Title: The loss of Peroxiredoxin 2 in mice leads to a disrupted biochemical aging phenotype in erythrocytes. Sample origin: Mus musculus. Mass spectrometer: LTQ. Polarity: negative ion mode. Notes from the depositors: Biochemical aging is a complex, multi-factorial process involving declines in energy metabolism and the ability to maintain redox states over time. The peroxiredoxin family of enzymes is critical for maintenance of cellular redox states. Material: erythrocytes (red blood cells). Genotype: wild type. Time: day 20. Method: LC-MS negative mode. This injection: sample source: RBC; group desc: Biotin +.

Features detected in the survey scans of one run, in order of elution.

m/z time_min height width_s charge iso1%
687.4 0.69 1.6e4 4 - -
629.0 0.69 1.6e4 6 - -
423.7 0.69 1.6e4 2 - -
800.8 0.69 1.6e4 5 - -
642.5 0.69 1.6e4 4 - -
330.7 0.69 1.5e4 5 - -
711.4 0.69 1.5e4 3 - -
566.6 0.69 1.5e4 3 - -
745.6 0.69 1.4e4 3 - -
868.6 0.69 1.4e4 5 - -
769.3 0.69 1.4e4 5 - -
738.4 0.69 1.3e4 4 - -
816.1 0.69 1.3e4 3 - -
716.9 0.69 1.2e4 3 - -
706.7 0.69 1.2e4 4 - -
104.1 0.69 8.7e3 3 - -
591.2 0.70 1.6e4 5 - -
856.0 0.70 1.6e4 3 - -
561.6 0.70 1.6e4 6 - -
767.5 0.70 1.5e4 4 - -
715.6 0.70 1.5e4 5 - -
569.3 0.70 1.5e4 4 - -
809.4 0.70 1.5e4 4 - -
224.1 0.70 1.5e4 3 - -
739.4 0.70 1.4e4 3 - -
950.6 0.70 1.4e4 3 - -
764.7 0.70 1.4e4 4 - -
744.5 0.70 1.4e4 5 - -
686.3 0.70 1.4e4 3 - -
884.5 0.70 1.3e4 5 - -
784.0 0.70 1.3e4 5 - -
921.1 0.70 1.2e4 4 - -
777.4 0.70 1.1e4 5 - -
904.0 0.70 1.1e4 3 - -
451.5 0.70 1.1e4 4 - -
890.0 0.70 1.5e4 4 - -
338.0 0.70 1.5e4 4 - -
694.5 0.70 1.5e4 3 - -
799.0 0.70 1.5e4 3 - -
716.1 0.70 1.4e4 4 - -
760.1 0.70 1.4e4 3 - -
749.2 0.70 1.4e4 3 - -
822.9 0.70 1.3e4 2 - -
324.0 0.70 1.3e4 4 - -
773.4 0.70 1.3e4 4 - -
867.9 0.70 1.2e4 3 - -
291.2 0.71 1.7e4 3 - -
513.8 0.71 1.7e4 5 - -
808.4 0.71 1.6e4 4 - -
772.5 0.71 1.5e4 5 - -
780.7 0.71 1.5e4 3 - -
393.9 0.71 1.5e4 4 - -
512.0 0.71 1.5e4 5 - -
837.1 0.71 1.5e4 4 - -
872.2 0.71 1.5e4 3 - -
495.8 0.71 1.4e4 3 - -
819.6 0.71 1.4e4 3 - -
725.2 0.71 1.4e4 4 - -
804.5 0.71 1.4e4 5 - -
829.5 0.71 1.4e4 2 - -
374.9 0.71 1.3e4 4 - -
919.7 0.71 1.3e4 5 - -
702.0 0.71 1.2e4 3 - -
845.0 0.71 1.2e4 3 - -
911.3 0.71 1.2e4 4 - -
505.2 0.71 1.1e4 3 - -
831.5 0.71 1.0e4 5 - -
356.0 0.71 9.9e3 6 - -
256.4 0.71 9.7e3 5 - -
214.0 0.71 8.9e3 8 - -
813.9 0.71 8.9e3 3 - -
812.5 0.71 8.6e3 4 - -
359.9 0.71 8.4e3 3 - -
663.2 0.72 1.6e4 4 - -
167.2 0.72 1.6e4 3 - -
726.1 0.72 1.6e4 4 - -
646.5 0.72 1.6e4 3 - -
226.0 0.72 1.6e4 3 - -
741.4 0.72 1.6e4 4 - -
653.6 0.72 1.6e4 3 - -
572.9 0.72 1.6e4 3 - -
288.0 0.72 1.5e4 2 - -
574.8 0.72 1.4e4 2 - -
168.2 0.72 1.4e4 3 - -
616.9 0.72 1.4e4 2 - -
752.0 0.72 1.4e4 4 - -
552.9 0.72 1.4e4 3 - -
616.0 0.72 1.3e4 5 - -
786.0 0.72 1.3e4 4 - -
790.9 0.72 1.3e4 3 - -
649.6 0.72 1.2e4 3 - -
698.3 0.72 1.1e4 5 - -
384.0 0.72 1.0e4 3 - -
481.1 0.72 1.0e4 3 - -
864.3 0.72 1.0e4 3 - -
299.0 0.72 8.8e3 3 - -
174.2 0.72 8.4e3 2 - -
927.7 0.72 7.9e3 3 - -
727.4 0.72 1.6e4 5 - -
536.8 0.72 1.6e4 3 - -
865.3 0.72 1.3e4 3 - -
668.8 0.72 1.3e4 2 - -
329.8 0.72 1.3e4 4 - -
498.7 0.72 1.3e4 3 - -
523.9 0.72 1.2e4 2 - -
448.9 0.72 1.1e4 2 - -
415.8 0.72 1.1e4 5 - -
542.7 0.72 1.0e4 2 - -
366.1 0.72 7.5e3 4 - -
564.2 0.73 1.5e4 2 - -
766.7 0.73 1.5e4 4 - -
760.5 0.73 1.4e4 5 - -
225.2 0.73 1.4e4 5 - -
632.6 0.73 1.1e4 2 - -
512.8 0.73 1.0e4 2 - -
689.9 0.73 9.8e3 3 - -
304.9 0.73 9.4e3 2 - -
149.1 0.74 1.7e4 9 - -
705.8 0.74 1.6e4 3 - -
332.8 0.74 6.3e3 2 - -
529.7 0.74 5.9e3 2 - -
153.0 0.75 1.1e4 8 - -
533.8 0.75 9.1e3 2 - -
321.1 0.75 5.9e3 3 - -
250.1 0.75 3.7e3 1 - -
340.9 0.75 6.1e3 2 - -
460.9 0.75 5.0e3 2 - -
202.8 0.75 3.5e3 1 - -
154.1 0.76 1.2e4 3 - -
377.1 0.76 8.7e3 3 1 34
290.2 0.76 8.3e3 3 - -
438.9 0.76 6.4e3 3 - -
357.0 0.76 4.6e3 3 - -
611.2 0.76 3.7e3 2 - -
304.1 0.76 2.5e3 3 - -
393.0 0.77 5.4e3 3 - -
416.3 0.77 3.8e3 3 - -
190.3 0.77 2.9e3 3 - -
191.2 0.77 2.6e3 4 - -
402.2 0.77 2.6e3 2 - -
178.1 0.77 2.4e3 3 - -
220.1 0.77 4.3e3 3 - -
176.0 0.77 4.0e3 3 - -
353.1 0.77 3.8e3 4 - -
195.1 0.77 3.4e3 11 - -
198.1 0.77 2.2e3 4 - -
403.3 0.77 1.8e3 2 - -
114.2 0.78 6.3e3 3 - -
210.1 0.78 2.1e3 3 - -
133.1 0.79 1.2e4 6 - -
140.1 0.79 3.4e3 5 - -
142.3 0.79 2.7e3 6 - -
253.1 0.80 8.3e3 4 - -
264.1 0.80 1.6e3 4 - -
207.0 0.80 2.5e3 5 - -
501.3 0.80 1.8e3 3 - -
202.1 0.81 1.6e3 6 - -
332.5 0.81 1.4e3 3 - -
311.9 0.82 6.8e3 3 1 18
273.9 0.83 5.2e3 3 - -
244.2 0.83 2.4e3 4 - -
175.0 0.83 9.4e3 3 - -
333.2 0.83 2.1e3 2 - -
330.4 0.83 1.6e3 5 - -
301.1 0.84 1.7e3 11 - -
360.2 0.87 2.5e3 3 1 33
300.5 0.87 1.7e3 2 - -
251.1 0.87 1.6e3 3 - -
643.2 0.88 3.2e3 2 1 51
558.1 0.89 2.5e3 2 1 35
310.2 0.89 2.2e3 3 - -
328.6 0.89 1.9e3 11 - -
363.5 0.89 1.6e3 6 - -
326.3 0.90 1.8e3 3 - -
108.1 0.90 7.4e3 84 - -
330.7 0.91 1.4e3 7 - -
150.3 0.92 1.3e4 13 - -
543.8 0.93 2.2e3 7 - -
267.0 0.93 1.8e3 11 - -
536.3 0.93 1.3e3 3 1 49
263.9 0.94 4.8e3 2 - -
360.0 0.94 2.4e3 3 - -
120.3 0.95 3.5e3 24 - -
224.1 0.95 3.4e3 3 - -
300.6 0.95 1.8e3 13 - -
248.0 0.95 1.4e3 2 - -
263.2 0.96 1.5e3 5 - -
487.0 0.98 1.3e3 2 - -
117.1 0.99 8.5e3 17 - -
189.0 0.99 6.2e3 3 - -
251.0 0.99 1.4e3 9 - -
244.9 1.02 8.7e3 3 1 23
160.3 1.03 2.8e3 7 - -
200.2 1.04 3.7e3 3 - -
329.0 1.05 1.8e3 5 - -
224.1 1.06 3.2e3 3 - -
434.1 1.06 1.9e3 2 - -
282.5 1.09 2.0e3 8 - -
247.0 1.10 1.5e3 6 - -
363.2 1.10 1.3e3 18 - -
